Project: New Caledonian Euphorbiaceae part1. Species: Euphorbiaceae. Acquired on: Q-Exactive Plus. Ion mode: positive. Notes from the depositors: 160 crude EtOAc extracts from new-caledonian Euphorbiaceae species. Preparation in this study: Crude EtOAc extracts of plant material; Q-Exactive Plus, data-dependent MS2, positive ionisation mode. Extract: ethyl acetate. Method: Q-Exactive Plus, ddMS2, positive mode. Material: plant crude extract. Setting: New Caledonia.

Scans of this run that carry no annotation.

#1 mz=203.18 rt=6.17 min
203.1795 (100); 147.1168 (66); 95.0859 (47); 109.1015 (39); 133.1012 (33); 81.0704 (29); 107.0858 (29); 105.0702 (28)
161.1325 (24); 119.0857 (23); 121.1014 (17); 93.0703 (12); 175.1481 (10); 69.0705 (9); 123.1171 (8); 148.1202 (6)
84.9603 (4); 67.0548 (4); 91.0546 (4); 135.1169 (4); 160.1246 (3); 83.0859 (3)

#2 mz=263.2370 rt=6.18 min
81.0704 (100); 95.0859 (98); 109.1014 (62); 67.0548 (62); 123.1170 (26); 263.2368 (25); 121.1014 (24); 133.1012 (22)
245.2264 (21); 83.0860 (20); 93.0702 (19); 69.0705 (18); 57.0706 (17); 107.0858 (17); 119.0857 (15); 135.1168 (15)
161.1324 (14); 147.1167 (14); 79.0547 (12); 97.1014 (11); 149.1323 (10); 97.0651 (10)

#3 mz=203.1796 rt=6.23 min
203.1793 (100); 95.0859 (50); 147.1167 (46); 109.1014 (37); 107.0858 (32); 133.1012 (21); 119.0857 (20); 81.0703 (19)
105.0701 (19); 161.1324 (17); 121.1013 (16); 93.0703 (14); 175.1481 (10); 123.1169 (7); 69.0704 (6); 67.0548 (4)
91.0544 (4); 148.1203 (4); 135.1163 (3); 96.0892 (3); 134.1045 (2); 84.9600 (2)

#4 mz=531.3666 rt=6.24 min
263.1616 (100); 331.2242 (82); 399.2862 (61); 531.3688 (31); 400.2901 (11); 332.2281 (10); 264.1651 (9); 499.3356 (8)
193.1205 (7); 95.0859 (5); 81.0704 (5); 67.0548 (5); 107.0858 (5); 431.2783 (4); 347.2184 (4); 194.1270 (4)
345.2403 (4); 109.1014 (4); 126.0653 (3); 399.2358 (3); 361.2354 (3); 79.0547 (3)

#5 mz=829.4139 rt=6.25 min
829.4122 (100); 547.2297 (83); 561.2451 (67); 562.2495 (25); 64.0742 (17); 548.2341 (16); 64.0705 (8); 633.3122 (3)

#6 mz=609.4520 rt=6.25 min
81.0703 (100); 95.0858 (90); 145.1011 (73); 67.0548 (70); 69.0705 (62); 183.1167 (61); 107.0858 (60); 109.1015 (60)
159.1165 (59); 209.1323 (59); 197.1326 (57); 131.0853 (52); 133.1010 (52); 157.1008 (51); 121.1012 (51); 93.0702 (49)
185.1324 (49); 119.0856 (49); 79.0547 (48); 171.1165 (48); 609.4522 (48); 169.1009 (47)

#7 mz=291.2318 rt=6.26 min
93.0702 (100); 135.1168 (92); 107.0858 (77); 121.1013 (70); 149.1324 (60); 81.0704 (54); 79.0548 (50); 95.0859 (45)
67.0549 (35); 69.0705 (22); 119.0857 (22); 133.1012 (21); 109.1015 (21); 83.0860 (18); 105.0703 (16); 147.1167 (14)
163.1484 (13); 161.1323 (13); 145.1014 (11); 55.0549 (11); 91.0545 (11); 291.2321 (9)

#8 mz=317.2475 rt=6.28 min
243.2104 (100); 241.1949 (68); 85.1016 (50); 159.1166 (46); 145.1012 (45); 257.2262 (44); 157.1012 (42); 131.0853 (36)
95.0859 (26); 93.0703 (24); 81.0706 (22); 173.1323 (21); 57.0705 (20); 109.1016 (19); 119.0858 (17); 317.2483 (16)
187.1483 (15); 69.0705 (13); 244.2146 (12); 105.0702 (11); 107.0857 (11); 189.1640 (10)

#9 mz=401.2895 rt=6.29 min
71.0860 (100); 57.0705 (96); 97.0287 (94); 95.0858 (70); 85.1016 (64); 81.0703 (43); 83.0859 (40); 109.1013 (40)
283.2625 (39); 69.0704 (24); 67.0548 (24); 97.1015 (22); 99.0443 (20); 123.1167 (18); 127.0388 (16); 109.0287 (13)
239.2369 (8); 55.0549 (8); 81.0341 (8); 99.1171 (6); 69.0340 (6); 137.1323 (5)

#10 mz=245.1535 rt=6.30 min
119.0857 (100); 147.1167 (88); 71.0133 (73); 175.1480 (39); 105.0702 (18); 143.0853 (17); 199.1479 (15); 227.1429 (15)
173.1322 (12); 95.0858 (9); 107.0857 (9); 120.0891 (9); 97.1015 (8); 245.1542 (8); 133.1015 (8); 148.1202 (8)
157.1011 (8); 81.0704 (8); 125.0962 (6); 145.1012 (6); 55.0549 (5); 159.1164 (5)

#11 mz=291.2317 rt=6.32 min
93.0702 (100); 135.1167 (85); 107.0857 (82); 121.1012 (66); 79.0547 (54); 81.0703 (54); 149.1323 (51); 95.0858 (44)
67.0548 (33); 133.1011 (23); 69.0704 (20); 109.1014 (20); 147.1166 (19); 119.0856 (18); 83.0860 (14); 105.0701 (14)
161.1323 (13); 55.0548 (13); 91.0544 (12); 291.2313 (11); 163.1480 (10); 97.1015 (10)

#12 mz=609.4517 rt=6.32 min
95.0858 (100); 81.0703 (87); 107.0858 (65); 145.1010 (63); 197.1324 (62); 67.0548 (61); 183.1163 (56); 109.1013 (54)
93.0703 (52); 171.1167 (51); 185.1324 (51); 169.1011 (49); 609.4514 (49); 159.1165 (49); 121.1013 (48); 119.0856 (47)
157.1012 (45); 211.1476 (45); 69.0705 (44); 133.1011 (44); 147.1166 (41); 83.0859 (41)
